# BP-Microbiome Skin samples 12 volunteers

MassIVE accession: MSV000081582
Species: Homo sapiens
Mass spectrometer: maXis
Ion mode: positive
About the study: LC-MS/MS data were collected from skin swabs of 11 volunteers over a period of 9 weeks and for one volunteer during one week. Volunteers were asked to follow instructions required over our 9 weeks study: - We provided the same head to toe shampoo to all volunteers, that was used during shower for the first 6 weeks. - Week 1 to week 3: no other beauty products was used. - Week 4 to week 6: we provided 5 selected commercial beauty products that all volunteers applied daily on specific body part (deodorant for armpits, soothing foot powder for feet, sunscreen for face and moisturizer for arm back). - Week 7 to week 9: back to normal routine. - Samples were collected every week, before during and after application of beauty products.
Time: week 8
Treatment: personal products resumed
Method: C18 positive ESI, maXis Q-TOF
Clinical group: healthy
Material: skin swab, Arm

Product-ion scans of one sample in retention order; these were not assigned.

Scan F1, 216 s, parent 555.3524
mzs = [133.086,553.219,547.335,137.061,553.341,330.656,177.127,355.248,243.159,238.166,369.060,524.823,546.827,151.044,256.070,331.108,380.959,399.148]
intensities = [100.0,65.0,64.5,44.6,44.6,43.4,41.6,39.8,38.5,38.0,38.0,36.7,35.5,34.9,33.7,33.7,33.1,33.1]

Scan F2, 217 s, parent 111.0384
mzs = [96.010,77.996,99.010,87.003,100.027,98.051]
intensities = [100.0,85.7,85.7,67.5,63.6,22.1]

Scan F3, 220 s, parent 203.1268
mzs = [93.070,187.131,97.102,184.097,139.979,123.117,185.040,79.053,85.025]
intensities = [100.0,66.1,60.2,58.5,46.6,44.1,38.1,37.3,29.7]

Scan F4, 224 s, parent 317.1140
mzs = [317.110,185.045,300.230,201.007,261.092,278.889,107.068,281.147,99.044,298.215,100.051,263.168,291.035,299.126,283.181,158.991,180.031,263.142]
intensities = [100.0,62.5,57.0,46.1,46.1,46.1,45.3,44.5,43.8,42.2,41.4,38.3,38.3,38.3,37.5,36.7,36.7,35.9]

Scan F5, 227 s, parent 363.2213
mzs = [111.087,363.226,303.187,301.180,133.068,207.100,181.091,126.093,327.213,356.933,225.094,303.238,210.028,311.214,85.023,103.044,343.124,359.246]
intensities = [100.0,94.6,81.5,80.4,72.8,72.8,70.7,68.5,67.4,67.4,66.3,66.3,64.1,64.1,62.0,59.8,58.7,58.7]

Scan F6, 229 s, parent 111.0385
mzs = [99.529,108.537,105.520,88.022,97.024,92.940,97.691,90.530,100.579]
intensities = [100.0,65.9,50.4,47.3,45.7,44.9,40.3,36.4,22.5]

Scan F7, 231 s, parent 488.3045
mzs = [485.222,199.124,471.255,205.131,265.159,295.062,435.239,295.687,177.109,382.692,433.215,140.068,299.133,240.079,115.076,147.042,183.138,166.092]
intensities = [100.0,87.7,73.6,67.0,67.0,67.0,65.1,64.2,62.3,61.3,60.4,59.4,57.6,56.6,55.7,55.7,55.7,54.7]

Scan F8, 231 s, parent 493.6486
mzs = [177.109,133.086,305.858,314.237,239.146,129.050,210.115,392.744,166.092,270.837,221.139,89.059,169.111,175.104,491.276,399.259,414.205,476.304]
intensities = [100.0,54.9,51.4,50.7,47.9,47.2,47.2,46.5,45.1,45.1,43.8,43.1,42.4,41.0,41.0,39.6,38.9,38.9]

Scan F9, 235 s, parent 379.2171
mzs = [379.219,319.185,261.147,109.064,194.096,347.727,345.226,377.224,149.096,377.264,173.110,263.132,336.225,363.176,245.116,140.068,204.107,257.159]
intensities = [100.0,76.3,66.9,60.2,58.5,53.4,52.5,51.7,50.0,50.0,46.6,46.6,46.6,45.8,44.9,44.1,44.1,44.1]

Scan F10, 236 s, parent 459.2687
mzs = [154.120,416.263,221.139,245.143,234.082,268.086,397.142,193.089,397.220,459.264,251.097,408.712,306.125,431.772,89.056,169.046,368.182,170.139]
intensities = [100.0,83.3,77.5,72.5,64.2,60.0,60.0,59.2,55.0,55.0,53.3,53.3,50.8,50.8,50.0,49.2,46.7,45.8]

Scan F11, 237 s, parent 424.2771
mzs = [424.280,387.193,163.138,163.121,261.182,417.216,191.155,287.230,199.094,133.085,379.280,213.116,263.161,365.223,422.274,222.151,115.038,422.205]
intensities = [100.0,24.8,24.2,23.6,22.4,22.4,21.8,21.8,20.6,19.7,19.4,18.8,18.8,18.5,18.5,18.2,17.9,17.6]

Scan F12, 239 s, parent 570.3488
mzs = [221.138,89.059,567.376,133.110,243.147,133.090,245.166,375.257,563.336,224.141,563.001,320.178,443.156,555.353,457.244,498.270,269.073,540.204]
intensities = [100.0,84.3,66.7,65.7,63.9,62.1,59.3,58.3,54.6,53.7,52.8,51.9,50.0,50.0,47.2,47.2,45.4,45.4]

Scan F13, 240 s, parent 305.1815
mzs = [245.150,235.072,259.127,113.059,253.073,251.138,173.142,151.115,287.152,305.182,140.078,243.175,177.125,111.110,286.217,187.035,226.989,171.050]
intensities = [100.0,53.0,53.0,47.7,43.9,41.7,40.9,39.4,37.9,37.9,37.1,36.4,35.6,34.8,34.8,34.1,33.3,31.1]

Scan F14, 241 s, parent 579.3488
mzs = [579.346,89.058,577.321,265.159,192.077,221.146,345.123,250.159,156.082,534.173,133.091,274.171,458.290,475.840,151.039,230.151,402.268,577.695]
intensities = [100.0,95.9,72.6,62.1,61.3,61.3,58.9,57.3,56.4,56.4,54.8,52.4,52.4,52.4,51.6,51.6,48.4,48.4]

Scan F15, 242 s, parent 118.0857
mzs = [118.085,100.073]
intensities = [100.0,18.1]

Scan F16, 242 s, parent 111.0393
mzs = [87.005,111.039,86.060]
intensities = [100.0,79.2,19.5]

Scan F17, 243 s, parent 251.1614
mzs = [251.161,193.117,169.116,212.110,133.101,135.116,207.123,202.887,149.125,177.122,233.125,193.972,233.195]
intensities = [100.0,97.0,91.1,85.1,82.1,74.6,68.6,67.2,64.2,62.7,61.2,59.7,35.8]

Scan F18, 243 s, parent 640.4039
mzs = [265.158,177.117,164.107,637.238,121.064,507.203,133.083,553.168,419.253,638.232,124.083,315.207,102.071,458.142,144.078,287.176,625.375,636.716]
intensities = [100.0,72.5,71.7,68.3,59.2,59.2,58.3,58.3,57.5,57.5,56.7,56.7,55.0,55.0,54.2,54.2,54.2,54.2]

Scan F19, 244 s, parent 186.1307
mzs = [163.118,134.013,143.072,181.118,162.011,145.098,141.051,179.983,164.959]
intensities = [100.0,49.6,42.1,31.4,25.6,24.8,15.7,14.1,8.3]

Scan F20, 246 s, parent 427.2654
mzs = [427.264,425.286,107.080,408.283,349.271,133.099,228.117,347.250,147.124,202.109,252.207,283.171,293.211,219.060,307.135,220.926,146.106,191.166]
intensities = [100.0,19.4,17.2,15.5,15.3,15.1,14.8,14.8,14.1,14.1,14.1,14.1,14.1,13.8,13.8,13.6,13.4,13.4]

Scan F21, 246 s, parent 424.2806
mzs = [424.278,247.148,269.186,110.069,245.145,387.208,87.060,198.063,417.208,127.075,403.165,229.136,193.001,395.226,113.097,222.119,149.130,357.042]
intensities = [100.0,37.0,36.0,35.4,27.3,27.3,25.2,25.2,23.6,23.2,23.2,22.9,22.6,22.6,21.9,21.9,20.9,20.5]

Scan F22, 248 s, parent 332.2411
mzs = [149.060,183.079,255.171,150.056,139.115,254.111,107.047,107.078,191.108,101.030,271.204,209.124,101.076,210.123,243.138,149.088,163.118,288.954]
intensities = [100.0,54.9,54.9,47.9,47.2,47.2,46.5,45.1,45.1,43.7,43.7,42.3,40.8,40.8,40.8,40.1,40.1,38.7]

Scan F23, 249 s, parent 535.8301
mzs = [133.080,89.059,80.057,227.127,124.075,377.120,177.116,199.125,318.204,190.115,164.102,115.078,355.230,295.691,317.187,135.065,137.060,155.095]
intensities = [100.0,75.6,71.4,64.7,63.0,60.5,59.7,59.7,59.7,58.8,58.0,56.3,54.6,53.8,53.8,52.9,52.9,52.9]

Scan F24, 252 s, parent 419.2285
mzs = [231.122,245.138,191.073,417.164,419.233,401.216,231.156,111.081,244.115,136.086,213.113,267.055,274.184,417.301,417.239,181.054,189.116,227.128]
intensities = [100.0,90.5,77.0,77.0,73.8,66.7,57.1,54.8,51.6,50.8,50.0,50.0,50.0,50.0,49.2,46.8,46.8,46.0]

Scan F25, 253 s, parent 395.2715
mzs = [118.087,299.955,178.089,359.262,268.067,377.243,154.113,335.227,378.201,393.194,168.145,189.094,377.325,281.094,277.145,188.111,265.152,183.057]
intensities = [100.0,30.6,29.6,29.6,28.6,28.1,27.2,27.2,27.2,26.7,24.3,24.3,24.3,23.8,23.3,22.3,22.3,21.9]

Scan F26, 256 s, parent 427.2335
mzs = [427.236,322.148,388.210,203.182,311.053,331.065,123.078,266.114,296.149,397.137,425.302,167.070,397.374,247.131,125.099,367.211,395.301,149.130]
intensities = [100.0,69.9,54.9,54.2,53.4,51.9,49.6,47.4,46.6,46.6,46.6,45.9,45.9,42.8,41.4,41.4,41.4,39.1]

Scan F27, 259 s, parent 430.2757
mzs = [428.231,354.211,170.079,155.109,189.124,153.088,83.049,427.294,395.240,135.079,123.078,288.201,127.108,235.105,366.129,126.093,181.046,227.160]
intensities = [100.0,62.4,57.9,54.9,54.9,53.4,52.6,51.9,50.4,49.6,48.9,48.1,47.4,46.6,46.6,44.4,44.4,43.6]

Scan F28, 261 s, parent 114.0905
mzs = [114.092,94.045]
intensities = [100.0,17.8]

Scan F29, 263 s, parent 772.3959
mzs = [133.085,190.101,177.119,433.203,270.834,455.227,649.298,245.138,384.128,274.188,556.174,767.234,167.067,191.070,156.074,343.039,428.289,173.092]
intensities = [100.0,69.4,67.6,63.9,62.9,62.9,62.9,62.1,62.1,60.2,60.2,60.2,57.4,57.4,55.6,55.6,55.6,54.6]

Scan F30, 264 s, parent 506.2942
mzs = [177.110,227.129,89.058,143.113,265.137,246.137,164.105,245.138,321.172,221.142,137.145,291.196,175.078,453.234,146.089,207.134,147.095,503.296]
intensities = [100.0,98.7,76.8,60.3,57.6,53.0,50.3,49.0,45.0,44.4,43.7,43.0,42.4,40.4,39.7,39.7,39.1,39.1]
